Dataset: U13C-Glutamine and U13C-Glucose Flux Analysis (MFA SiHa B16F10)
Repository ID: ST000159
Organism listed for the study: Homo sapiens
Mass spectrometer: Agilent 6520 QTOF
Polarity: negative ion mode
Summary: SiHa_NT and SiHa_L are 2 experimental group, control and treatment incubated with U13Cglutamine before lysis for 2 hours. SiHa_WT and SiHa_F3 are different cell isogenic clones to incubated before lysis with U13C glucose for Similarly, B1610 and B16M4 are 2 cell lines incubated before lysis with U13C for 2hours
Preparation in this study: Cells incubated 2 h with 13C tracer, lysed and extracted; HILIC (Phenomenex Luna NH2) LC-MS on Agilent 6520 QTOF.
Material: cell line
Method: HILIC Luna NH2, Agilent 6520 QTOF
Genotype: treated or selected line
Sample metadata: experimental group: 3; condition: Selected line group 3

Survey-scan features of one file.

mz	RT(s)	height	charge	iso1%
168.967	1214	1.2e3	-	-
204.915	1214	1.1e3	-	-
374.857	1215	2.4e3	-	-
364.891	1215	1.6e3	-	-
332.870	1216	1.7e3	-	-
432.826	1216	1.4e3	-	-
458.827	1216	1.1e3	-	-
248.972	1217	1.7e3	-	-
296.883	1217	1.1e3	-	-
314.878	1218	1.7e3	-	-
249.023	1218	1.6e3	-	-
285.100	1218	1.6e3	-	-
271.099	1218	1.5e3	-	-
416.877	1218	1.3e3	-	-
552.812	1219	2.0e3	-	-
452.824	1220	1.1e3	-	-
248.975	1221	1.6e3	-	-
272.092	1221	1.2e3	-	-
433.293	1222	1.3e3	-	-
368.804	1223	1.7e3	-	-
275.109	1223	1.4e3	-	-
285.049	1224	2.2e3	-	-
411.063	1224	1.5e3	-	-
382.552	1224	1.3e3	-	-
446.782	1224	1.2e3	-	-
330.998	1225	1.5e3	-	-
174.061	1227	2.3e3	-	-
195.035	1227	1.9e3	-	-
236.865	1228	1.9e3	-	-
390.815	1228	1.5e3	-	-
491.800	1228	1.5e3	-	-
330.899	1229	3.8e3	-	-
447.276	1229	1.2e3	-	-
208.936	1231	2.4e3	-	-
492.797	1231	1.5e3	-	-
356.847	1231	1.4e3	-	-
288.911	1232	1.9e3	-	-
216.918	1232	1.3e3	-	-
271.097	1232	1.3e3	-	-
176.932	1233	2.7e3	-	-
276.929	1233	1.1e3	-	-
191.021	1234	1.8e3	-	-
358.880	1234	1.5e3	-	-
134.936	1234	1.2e3	-	-
390.821	1235	1.4e3	-	-
345.017	1235	1.3e3	-	-
553.815	1235	1.3e3	-	-
374.855	1236	2.4e3	-	-
368.805	1236	2.1e3	-	-
537.802	1237	1.3e3	-	-
157.124	1237	1.1e3	-	-
296.879	1237	1.1e3	-	-
348.856	1238	2.7e3	-	-
541.928	1239	2.5e3	-	-
192.950	1239	2.3e3	-	-
177.037	1239	2.0e3	-	-
486.994	1239	1.9e3	-	-
249.020	1239	1.3e3	-	-
503.958	1240	3.2e3	-	-
186.975	1240	3.1e3	-	-
557.887	1240	2.1e3	-	-
254.962	1240	1.8e3	-	-
580.815	1240	1.6e3	-	-
168.964	1240	1.6e3	-	-
312.839	1240	1.4e3	-	-
407.028	1240	1.4e3	-	-
174.059	1241	2.3e3	-	-
514.949	1241	1.5e3	-	-
553.822	1241	1.4e3	-	-
423.993	1241	1.3e3	-	-
475.304	1242	1.2e3	-	-
252.869	1242	1.1e3	-	-
198.960	1242	1.1e3	-	-
373.863	1243	1.1e3	-	-
350.915	1244	1.1e3	-	-
285.099	1245	1.6e3	-	-
208.072	1245	1.3e3	-	-
190.903	1245	1.2e3	-	-
613.785	1245	1.1e3	-	-
195.034	1246	2.3e3	-	-
285.094	1246	1.4e3	-	-
595.794	1246	1.2e3	-	-
175.957	1247	1.4e3	-	-
211.077	1247	1.1e3	-	-
432.832	1248	2.0e3	1	35
516.798	1248	1.3e3	-	-
196.907	1249	3.6e3	-	-
307.081	1249	3.6e3	-	-
452.824	1249	1.6e3	-	-
657.798	1249	1.6e3	-	-
330.846	1250	3.0e3	1	29
308.080	1250	2.8e3	1	31
374.859	1250	2.5e3	-	-
449.288	1250	1.1e3	-	-
558.875	1251	3.5e3	-	-
193.054	1251	1.6e3	-	-
265.007	1251	1.6e3	-	-
523.932	1251	1.6e3	-	-
880.022	1251	1.1e3	-	-
254.905	1252	2.9e3	-	-
